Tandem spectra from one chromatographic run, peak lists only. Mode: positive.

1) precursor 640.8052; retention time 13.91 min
m/z	Relative intensity
285.1767	1.000
623.3609	0.996
427.1267	0.773
283.1572	0.728
620.3640	0.477
189.0319	0.473
371.0432	0.429
561.2887	0.402
426.8983	0.400
622.5879	0.393
567.3425	0.355
591.3130	0.351
621.3887	0.348
428.9167	0.347
291.0872	0.343
384.1690	0.319
359.0487	0.319
353.0262	0.309
375.1735	0.304
264.9515	0.294
579.3503	0.292
606.4062	0.266

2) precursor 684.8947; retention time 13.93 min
m/z	Relative intensity
666.6597	1.000
667.6251	0.448
403.0926	0.117
335.0800	0.116
473.1737	0.100
429.1754	0.099
291.1036	0.096
648.6099	0.094
315.0927	0.067
649.0054	0.058
227.0521	0.057
271.0104	0.055
359.0103	0.053
649.2670	0.051
449.1270	0.049
450.2109	0.049
247.1238	0.046
433.1165	0.046
649.6175	0.044
681.4912	0.039
679.3624	0.036
630.5950	0.036

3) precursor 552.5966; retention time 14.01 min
m/z	Relative intensity
339.0663	1.000
479.2236	0.622
189.0093	0.390
535.3067	0.382
283.0319	0.281
285.1368	0.268
329.0260	0.263
177.0312	0.211
284.8918	0.198
340.0991	0.182
480.1702	0.165
536.3162	0.123
220.9740	0.102
295.0437	0.094
338.7701	0.081
534.8127	0.081
298.1784	0.075
541.3179	0.068
284.1372	0.065
241.1382	0.063
285.9589	0.055
232.8729	0.052

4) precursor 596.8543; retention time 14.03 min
m/z	Relative intensity
579.2798	1.000
578.3123	0.810
523.2796	0.750
577.2797	0.661
383.0422	0.658
285.0442	0.631
311.1120	0.604
561.1550	0.556
579.4705	0.445
341.0314	0.437
327.0427	0.383
328.8122	0.354
339.2158	0.349
576.4153	0.333
454.2714	0.332
549.3350	0.326
343.1171	0.277
295.0513	0.254
241.0012	0.239
522.9539	0.239
319.0913	0.235
339.9193	0.222

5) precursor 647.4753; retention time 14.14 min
m/z	Relative intensity
418.9924	1.000
513.1508	0.628
262.9741	0.284
628.3901	0.249
645.4411	0.204
419.9518	0.180
514.2343	0.143
519.0879	0.130
613.3567	0.127
513.2893	0.118
515.1348	0.107
533.2002	0.103
464.1537	0.097
629.2288	0.077
627.5225	0.070
615.3751	0.069
504.3031	0.068
425.0848	0.067
263.9547	0.067
560.1168	0.067
631.3452	0.063
473.4303	0.061

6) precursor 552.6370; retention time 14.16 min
m/z	Relative intensity
298.1789	1.000
535.2366	0.566
339.0323	0.461
534.2708	0.288
283.0153	0.264
227.1240	0.235
505.0036	0.217
347.9477	0.216
285.0989	0.207
550.5923	0.198
532.2651	0.195
479.2246	0.191
311.0875	0.191
296.2306	0.162
462.1225	0.151
406.1112	0.139
533.4399	0.139
378.1212	0.136
505.2071	0.135
506.2894	0.124
451.1512	0.113
253.0151	0.111

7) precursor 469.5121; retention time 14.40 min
m/z	Relative intensity
391.0496	1.000
450.9441	0.708
283.0749	0.648
451.2863	0.539
424.1976	0.445
409.2105	0.429
199.0030	0.409
451.8976	0.379
422.6886	0.376
393.1569	0.375
231.1083	0.336
452.1790	0.329
320.9904	0.318
328.0541	0.289
453.1620	0.265
407.1378	0.251
437.1565	0.242
286.1467	0.226
390.7130	0.220
423.3034	0.219
312.1470	0.216
423.0521	0.199

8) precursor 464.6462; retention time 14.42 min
m/z	Relative intensity
447.1534	1.000
448.2147	0.362
251.0728	0.196
391.1820	0.044
144.8971	0.044
328.9002	0.039
420.9935	0.038
446.2641	0.037
239.0450	0.034
335.0853	0.032
284.7163	0.031
394.9793	0.031
444.6979	0.029
437.4170	0.028
418.9603	0.025
170.9784	0.024
355.0219	0.024
308.9591	0.023
231.8968	0.023
329.0429	0.022
434.2723	0.020
298.9594	0.019

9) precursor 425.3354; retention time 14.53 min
m/z	Relative intensity
407.1271	1.000
408.0893	0.347
391.0420	0.339
239.0148	0.303
363.1219	0.293
405.0695	0.276
243.0517	0.260
299.1091	0.232
406.7040	0.206
393.1102	0.200
240.9864	0.151
165.9282	0.147
291.1127	0.144
403.0854	0.128
300.9922	0.125
224.0531	0.124
377.1945	0.117
406.1687	0.117
339.1378	0.114
281.0573	0.112
210.9946	0.108
309.0787	0.107

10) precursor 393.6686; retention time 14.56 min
m/z	Relative intensity
377.1204	1.000
311.0657	0.805
375.1104	0.583
293.0341	0.443
194.9619	0.339
269.0671	0.322
249.0314	0.304
325.1179	0.301
265.9849	0.296
307.1161	0.284
335.1678	0.272
173.0882	0.253
267.0196	0.222
199.0172	0.199
234.8782	0.186
251.1166	0.171
250.9546	0.165
264.9862	0.156
295.1217	0.149
309.1944	0.149
241.1015	0.146
197.0670	0.142

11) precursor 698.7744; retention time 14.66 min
m/z	Relative intensity
501.2223	1.000
519.2129	0.601
385.1161	0.521
653.3448	0.390
502.2195	0.283
520.1945	0.137
654.3031	0.118
386.1321	0.108
515.2480	0.056
533.2122	0.055
517.3302	0.049
635.3733	0.047
517.1182	0.026
383.1590	0.025
653.8408	0.023
652.6279	0.021
516.2670	0.018
652.1020	0.017
239.1627	0.016
279.0111	0.015
365.1181	0.014
385.7925	0.013

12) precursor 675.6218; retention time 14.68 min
m/z	Relative intensity
541.2432	1.000
389.0041	0.635
418.9934	0.571
655.3035	0.420
657.3393	0.420
542.2614	0.335
563.2944	0.138
389.9928	0.138
656.3623	0.134
658.4057	0.108
502.1914	0.100
420.0479	0.096
585.3752	0.096
646.2996	0.087
521.1187	0.086
654.9406	0.083
645.3196	0.081
284.9702	0.077
436.9843	0.075
654.4224	0.068
503.2253	0.060
445.1110	0.060

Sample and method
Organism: Fungi
Instrument: amaZon X
Preparation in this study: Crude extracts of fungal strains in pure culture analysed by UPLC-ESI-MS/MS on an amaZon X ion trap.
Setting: root endosphere isolate
Method: UPLC-ESI-MS/MS, amaZon X
Material: crude extract of pure fungal culture
Dataset: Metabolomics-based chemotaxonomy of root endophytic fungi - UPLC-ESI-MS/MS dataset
